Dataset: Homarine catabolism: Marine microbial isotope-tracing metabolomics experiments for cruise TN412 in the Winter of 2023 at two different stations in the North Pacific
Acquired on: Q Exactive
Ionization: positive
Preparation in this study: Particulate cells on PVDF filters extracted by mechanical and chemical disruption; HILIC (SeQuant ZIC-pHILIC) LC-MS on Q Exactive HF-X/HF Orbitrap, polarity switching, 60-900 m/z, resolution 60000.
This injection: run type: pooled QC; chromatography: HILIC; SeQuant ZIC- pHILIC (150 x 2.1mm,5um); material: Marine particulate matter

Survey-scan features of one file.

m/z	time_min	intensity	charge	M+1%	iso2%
240.109	9.58	1.1e5	-	-	-
313.997	9.58	4.9e4	-	-	-
442.192	9.60	5.3e4	-	-	-
127.073	9.61	7.8e4	-	-	-
218.104	9.61	6.8e4	-	-	-
274.274	9.61	4.8e4	-	-	-
196.097	9.63	6.8e4	-	-	-
250.858	9.63	6.5e4	-	-	-
170.118	9.63	6.0e4	-	-	-
121.040	9.63	5.2e4	-	-	-
260.113	9.65	1.1e5	-	-	-
84.012	9.65	6.9e4	-	-	-
93.045	9.65	5.0e4	-	-	-
192.123	9.66	1.7e5	-	-	-
309.041	9.66	1.6e5	-	-	-
112.051	9.66	7.2e4	-	-	-
414.162	9.66	5.7e4	-	-	-
238.094	9.66	4.9e4	-	-	-
158.118	9.68	1.8e5	-	-	-
248.860	9.68	6.7e4	-	-	-
141.001	9.69	1.5e5	-	-	-
119.082	9.69	1.0e5	-	-	-
93.022	9.69	9.9e4	-	-	-
424.104	9.69	5.1e4	-	-	-
86.061	9.71	3.2e5	-	-	-
366.052	9.71	2.7e5	-	-	-
165.067	9.71	1.7e5	1	10	-
117.068	9.71	1.4e5	-	-	-
244.095	9.71	5.6e4	-	-	-
411.109	9.71	5.5e4	-	-	-
114.092	9.72	4.0e5	-	-	-
122.085	9.72	1.6e5	-	-	-
194.118	9.72	1.4e5	-	-	-
130.159	9.74	7.9e4	-	-	-
112.087	9.75	3.2e5	-	-	-
99.067	9.75	7.1e4	-	-	-
167.093	9.75	5.4e4	-	-	-
94.546	9.77	7.0e4	-	-	-
367.094	9.78	3.2e5	-	-	-
292.909	9.78	7.1e4	-	-	-
120.973	9.80	2.0e5	1	12	17
141.001	9.80	1.3e5	-	-	-
284.099	9.80	1.3e5	-	-	-
306.081	9.80	8.5e4	-	-	-
234.918	9.80	7.8e4	-	-	-
168.946	9.80	7.4e4	-	-	-
244.935	9.80	5.2e4	-	-	-
235.081	9.80	5.1e4	-	-	-
191.074	9.82	8.0e4	-	-	-
94.546	9.82	7.3e4	-	-	-
202.922	9.82	5.7e4	-	-	-
114.092	9.83	3.5e5	-	-	-
100.025	9.83	1.6e5	-	-	-
226.937	9.83	1.3e5	-	-	-
105.074	9.83	1.1e5	-	-	-
181.031	9.83	9.0e4	-	-	-
142.052	9.83	8.7e4	-	-	-
275.091	9.83	5.9e4	-	-	-
294.952	9.83	5.7e4	-	-	-
162.929	9.83	5.1e4	-	-	-
112.051	9.83	5.0e4	-	-	-
187.108	9.85	5.4e4	-	-	-
188.942	9.85	5.2e4	-	-	-
186.944	9.86	2.8e5	-	-	-
154.072	9.86	1.2e5	-	-	-
186.113	9.86	5.8e4	-	-	-
252.144	9.88	5.3e4	-	-	-
438.160	9.89	2.3e5	1	16	-
96.089	9.91	2.3e5	-	-	-
62.983	9.91	2.2e5	-	-	-
137.082	9.91	2.1e5	-	-	-
144.102	9.92	1.8e5	-	-	-
146.081	9.92	1.5e5	-	-	-
312.041	9.92	7.7e4	-	-	-
417.181	9.92	5.7e4	-	-	-
177.058	9.95	2.0e5	-	-	-
143.049	9.95	9.7e4	-	-	-
416.178	9.97	2.9e5	-	-	-
303.155	9.97	9.7e4	-	-	-
204.910	9.97	7.5e4	-	-	-
109.082	9.97	5.8e4	-	-	-
172.133	9.98	9.5e4	-	-	-
152.074	9.98	7.8e4	-	-	-
89.072	10.01	4.2e5	-	-	-
128.082	10.01	3.9e5	-	-	-
87.056	10.01	3.8e5	-	-	-
125.071	10.01	3.7e5	-	-	-
152.082	10.01	3.5e5	-	-	-
127.087	10.01	3.3e5	-	-	-
116.082	10.01	3.3e5	-	-	-
179.093	10.01	3.1e5	-	-	-
163.098	10.01	3.1e5	-	-	-
146.092	10.01	3.0e5	-	-	-
82.014	10.01	3.0e5	-	-	-
114.067	10.01	3.0e5	-	-	-
166.098	10.01	2.9e5	-	-	-
139.098	10.01	2.9e5	-	-	-
149.082	10.01	2.8e5	-	-	-
115.087	10.01	2.7e5	-	-	-
138.066	10.01	2.6e5	-	-	-
167.093	10.01	2.6e5	-	-	-
126.103	10.01	2.4e5	-	-	-
100.051	10.01	2.4e5	-	-	-
87.092	10.01	2.3e5	-	-	-
111.092	10.01	2.2e5	-	-	-
138.103	10.01	2.1e5	-	-	-
175.098	10.01	2.1e5	-	-	-
108.056	10.01	1.9e5	-	-	-
176.093	10.01	1.8e5	-	-	-
165.114	10.01	1.8e5	-	-	-
178.108	10.01	1.7e5	-	-	-
202.109	10.01	1.6e5	-	-	-
69.045	10.01	1.6e5	-	-	-
129.066	10.01	1.6e5	-	-	-
153.077	10.01	1.5e5	-	-	-
168.113	10.01	1.5e5	-	-	-
119.082	10.01	1.4e5	-	-	-
109.076	10.01	1.4e5	-	-	-
81.045	10.01	1.3e5	-	-	-
142.061	10.01	1.3e5	-	-	-
100.040	10.01	1.2e5	-	-	-
96.056	10.01	1.2e5	-	-	-
157.097	10.01	1.1e5	-	-	-
195.088	10.01	1.1e5	-	-	-
180.045	10.01	8.8e4	-	-	-
103.051	10.01	8.7e4	-	-	-
259.130	10.01	8.2e4	-	-	-
173.082	10.01	8.1e4	-	-	-
130.061	10.01	7.3e4	-	-	-
204.124	10.01	7.1e4	-	-	-
135.067	10.01	7.1e4	-	-	-
88.051	10.01	5.8e4	-	-	-
114.055	10.01	5.7e4	-	-	-
82.066	10.01	5.7e4	-	-	-
261.145	10.01	5.2e4	-	-	-
271.130	10.01	5.2e4	-	-	-
68.050	10.01	5.0e4	-	-	-
174.149	10.03	2.3e5	-	-	-
161.063	10.03	1.6e5	-	-	-
127.073	10.03	7.0e4	-	-	-
83.015	10.03	6.0e4	-	-	-
94.546	10.05	8.2e4	-	-	-
155.011	10.06	9.9e4	-	-	-
292.036	10.06	5.2e4	-	-	-
61.040	10.08	2.3e5	-	-	-
131.708	10.08	7.6e4	-	-	-
200.981	10.09	1.7e5	-	-	-
165.055	10.09	7.4e4	-	-	-
95.050	10.09	7.4e4	-	-	-
217.894	10.09	7.1e4	-	-	-
277.090	10.11	4.1e5	-	-	-
113.110	10.11	1.5e5	-	-	-
98.985	10.11	9.2e4	-	-	-
144.079	10.13	2.7e5	-	-	-
74.061	10.13	2.4e5	-	-	-
272.134	10.13	1.4e5	-	-	-
184.074	10.13	6.7e4	-	-	-
215.897	10.13	5.6e4	-	-	-
255.108	10.14	9.3e4	-	-	-
94.547	10.14	5.8e4	-	-	-
136.076	10.16	1.1e5	-	-	-
292.785	10.16	6.7e4	-	-	-
151.042	10.17	9.8e4	-	-	-
182.081	10.19	2.7e5	-	-	-
95.044	10.19	1.2e5	-	-	-
188.092	10.19	1.0e5	-	-	-
132.497	10.19	8.0e4	-	-	-
110.072	10.22	4.1e5	-	-	-
137.082	10.22	2.5e5	-	-	-
117.066	10.22	2.0e5	-	-	-
95.061	10.22	1.8e5	-	-	-
126.066	10.22	1.7e5	-	-	-
151.098	10.22	1.4e5	-	-	-
102.067	10.22	1.4e5	-	-	-
149.082	10.22	1.3e5	-	-	-
87.056	10.22	1.2e5	-	-	-
123.067	10.22	1.1e5	-	-	-
128.082	10.22	1.1e5	-	-	-
94.546	10.22	9.0e4	-	-	-
99.067	10.22	8.6e4	-	-	-
170.093	10.22	8.5e4	-	-	-
116.082	10.22	8.3e4	-	-	-
148.087	10.22	8.3e4	-	-	-
153.077	10.22	6.4e4	-	-	-
164.082	10.22	5.7e4	-	-	-
197.104	10.22	5.3e4	-	-	-
96.056	10.22	5.2e4	-	-	-
134.072	10.22	5.0e4	-	-	-
234.826	10.22	5.0e4	-	-	-
139.087	10.22	4.8e4	-	-	-
140.082	10.23	3.8e5	-	-	-
136.087	10.23	2.2e5	-	-	-
152.082	10.23	1.5e5	-	-	-
138.066	10.23	1.5e5	-	-	-
82.946	10.23	1.4e5	-	-	-
139.098	10.23	9.8e4	-	-	-
161.082	10.23	7.5e4	-	-	-
123.056	10.23	6.5e4	-	-	-
202.109	10.23	5.9e4	-	-	-
178.109	10.23	5.8e4	-	-	-
148.043	10.26	1.7e5	-	-	-
213.094	10.28	6.7e4	-	-	-
250.129	10.28	5.4e4	-	-	-
177.132	10.28	5.4e4	-	-	-
170.048	10.36	1.5e5	-	-	-
169.106	10.37	1.6e5	-	-	-
163.093	10.37	9.2e4	-	-	-
167.106	10.37	8.1e4	-	-	-
138.047	10.37	7.5e4	-	-	-
168.109	10.37	7.1e4	-	-	-
161.092	10.37	6.8e4	-	-	-
151.083	10.37	5.0e4	-	-	-
163.110	10.37	5.0e4	-	-	-
141.001	10.39	1.6e5	-	-	-
233.125	10.39	1.2e5	-	-	-
112.051	10.39	5.1e4	-	-	-
102.092	10.40	1.0e5	-	-	-
63.027	10.42	1.2e5	-	-	-
91.030	10.42	6.0e4	-	-	-
93.022	10.43	7.8e4	-	-	-
160.133	10.45	3.6e5	1	13	-
136.047	10.45	2.0e5	-	-	-
95.050	10.45	5.5e4	-	-	-
96.089	10.46	2.3e5	-	-	-
159.077	10.46	4.8e4	-	-	-
191.074	10.48	9.8e4	-	-	-
94.546	10.48	8.3e4	-	-	-
144.102	10.48	7.3e4	-	-	-
174.113	10.48	7.0e4	-	-	-
148.097	10.49	1.1e5	-	-	-
137.082	10.53	4.1e5	-	-	-
122.072	10.53	4.0e5	-	-	-
102.067	10.53	3.0e5	-	-	-
80.949	10.53	2.9e5	-	-	-
117.066	10.53	2.6e5	-	-	-
113.071	10.53	2.6e5	-	-	-
136.087	10.53	2.6e5	-	-	-
151.098	10.53	2.5e5	-	-	-
154.098	10.53	2.4e5	-	-	-
95.061	10.53	2.0e5	-	-	-
152.082	10.53	1.9e5	-	-	-
149.082	10.53	1.8e5	-	-	-
163.098	10.53	1.7e5	-	-	-
103.087	10.53	1.7e5	-	-	-
89.072	10.53	1.7e5	-	-	-
87.056	10.53	1.6e5	-	-	-
138.066	10.53	1.6e5	-	-	-
126.066	10.53	1.6e5	-	-	-
128.082	10.53	1.5e5	-	-	-
166.098	10.53	1.5e5	-	-	-
127.087	10.53	1.5e5	-	-	-
179.093	10.53	1.5e5	-	-	-
139.098	10.53	1.5e5	-	-	-
99.067	10.53	1.4e5	-	-	-
167.093	10.53	1.3e5	-	-	-
155.093	10.53	1.3e5	-	-	-
114.067	10.53	1.3e5	-	-	-
87.092	10.53	1.3e5	-	-	-
141.077	10.53	1.3e5	-	-	-
131.082	10.53	1.3e5	-	-	-
164.093	10.53	1.3e5	-	-	-
170.093	10.53	1.2e5	-	-	-
100.051	10.53	1.2e5	-	-	-
138.103	10.53	1.2e5	-	-	-
116.082	10.53	1.2e5	-	-	-
123.067	10.53	1.2e5	-	-	-
111.092	10.53	1.1e5	-	-	-
142.098	10.53	1.1e5	-	-	-
193.109	10.53	1.0e5	-	-	-
165.077	10.53	1.0e5	-	-	-
108.056	10.53	1.0e5	-	-	-
115.087	10.53	1.0e5	-	-	-
165.114	10.53	9.5e4	-	-	-
202.109	10.53	9.2e4	-	-	-
168.113	10.53	9.1e4	-	-	-
126.103	10.53	9.1e4	-	-	-
181.109	10.53	8.9e4	-	-	-
109.076	10.53	8.8e4	-	-	-
206.104	10.53	8.7e4	-	-	-
156.077	10.53	8.6e4	-	-	-
99.092	10.53	8.5e4	-	-	-
150.103	10.53	8.2e4	-	-	-
175.098	10.53	8.1e4	-	-	-
164.082	10.53	8.1e4	-	-	-
153.077	10.53	8.0e4	-	-	-
161.082	10.53	7.7e4	-	-	-
148.087	10.53	7.6e4	-	-	-
146.093	10.53	7.6e4	-	-	-
178.109	10.53	7.2e4	-	-	-
139.087	10.53	7.1e4	-	-	-
197.103	10.53	7.0e4	-	-	-
195.088	10.53	6.8e4	-	-	-
220.119	10.53	6.8e4	-	-	-
142.061	10.53	6.7e4	-	-	-
194.104	10.53	6.7e4	-	-	-
141.066	10.53	6.7e4	-	-	-
144.077	10.53	6.6e4	-	-	-
191.093	10.53	6.0e4	-	-	-
134.072	10.53	5.7e4	-	-	-
157.097	10.53	5.6e4	-	-	-
137.071	10.53	5.3e4	-	-	-
234.135	10.53	5.2e4	-	-	-
124.051	10.53	5.2e4	-	-	-
188.093	10.53	4.9e4	-	-	-
182.094	10.56	1.9e5	-	-	-
201.052	10.56	9.5e4	-	-	-
94.547	10.56	7.1e4	-	-	-
182.060	10.56	7.0e4	-	-	-
95.050	10.56	5.4e4	-	-	-
237.147	10.57	2.2e5	-	-	-
100.040	10.57	1.1e5	-	-	-
130.063	10.57	1.1e5	-	-	-
724.014	10.57	5.8e4	-	-	-
85.077	10.59	2.9e5	-	-	-
93.022	10.60	7.5e4	-	-	-
223.064	10.62	7.1e4	-	-	-
189.076	10.63	1.6e5	-	-	-
166.053	10.66	2.6e5	-	-	-
95.050	10.66	6.3e4	-	-	-
165.058	10.68	1.1e5	-	-	-
97.077	10.71	3.7e5	-	-	-
140.082	10.71	2.5e5	-	-	-
137.082	10.71	2.2e5	-	-	-
102.067	10.71	2.2e5	-	-	-
117.066	10.71	1.8e5	-	-	-
154.098	10.71	1.3e5	-	-	-
155.093	10.71	1.2e5	-	-	-
170.093	10.71	1.0e5	-	-	-
128.082	10.71	1.0e5	-	-	-
198.965	10.71	1.0e5	-	-	-
179.093	10.71	9.5e4	-	-	-
131.082	10.71	8.2e4	-	-	-
93.022	10.71	7.9e4	-	-	-
152.082	10.71	7.9e4	-	-	-
123.067	10.71	7.8e4	-	-	-
139.098	10.71	7.1e4	-	-	-
181.109	10.71	6.1e4	-	-	-
112.051	10.71	5.3e4	-	-	-
124.041	10.72	2.6e5	-	-	-
136.087	10.72	1.4e5	-	-	-
178.123	10.72	1.3e5	-	-	-
86.061	10.72	1.1e5	-	-	-
138.066	10.72	9.0e4	-	-	-
149.082	10.72	9.0e4	-	-	-
94.546	10.72	8.8e4	-	-	-
163.098	10.72	8.3e4	-	-	-
151.098	10.72	8.2e4	-	-	-
164.093	10.72	6.9e4	-	-	-
167.093	10.72	6.8e4	-	-	-
98.061	10.72	5.8e4	-	-	-
181.999	10.74	5.0e4	-	-	-
93.055	10.77	1.8e5	-	-	-
277.090	10.79	1.6e5	-	-	-
85.029	10.79	1.6e5	-	-	-
203.097	10.80	2.1e5	-	-	-
82.538	10.80	1.2e5	-	-	-
145.050	10.80	8.6e4	-	-	-
97.029	10.82	2.1e5	-	-	-
163.060	10.82	1.9e5	-	-	-
193.090	10.82	7.4e4	-	-	-
210.076	10.82	6.4e4	-	-	-
127.039	10.82	6.2e4	-	-	-
202.094	10.82	5.5e4	-	-	-
91.040	10.82	5.5e4	-	-	-
95.050	10.82	5.4e4	-	-	-
195.077	10.83	2.0e5	-	-	-
189.123	10.83	9.0e4	-	-	-
149.063	10.85	4.8e4	-	-	-
156.033	10.86	4.3e5	-	-	-
159.077	10.86	3.7e5	-	-	-
716.025	10.86	2.7e5	-	-	-
112.087	10.86	2.1e5	-	-	-
111.092	10.86	1.1e5	-	-	-
137.082	10.86	1.0e5	-	-	-
117.066	10.86	9.1e4	-	-	-
152.082	10.86	7.5e4	-	-	-
345.003	10.86	6.2e4	-	-	-
94.546	10.88	1.1e5	-	-	-
138.022	10.88	6.7e4	-	-	-
169.028	10.89	5.2e4	-	-	-
114.128	10.91	6.9e4	-	-	-
115.123	10.91	6.9e4	-	-	-
204.123	10.92	1.0e5	-	-	-
94.546	10.95	9.3e4	-	-	-
95.050	10.95	4.9e4	-	-	-
90.056	10.97	3.4e5	-	-	-
170.994	10.99	1.2e5	-	-	-
140.011	10.99	9.9e4	-	-	-
93.070	10.99	8.1e4	-	-	-
158.118	10.99	6.9e4	-	-	-
610.056	10.99	5.1e4	-	-	-
195.069	11.00	3.3e5	-	-	-
289.140	11.00	2.2e5	-	-	-
173.021	11.00	1.6e5	-	-	-
720.056	11.00	8.7e4	-	-	-
93.022	11.00	7.8e4	-	-	-
265.177	11.00	7.7e4	-	-	-
311.549	11.02	1.2e5	-	-	-
269.040	11.02	1.0e5	-	-	-
367.548	11.02	5.3e4	-	-	-
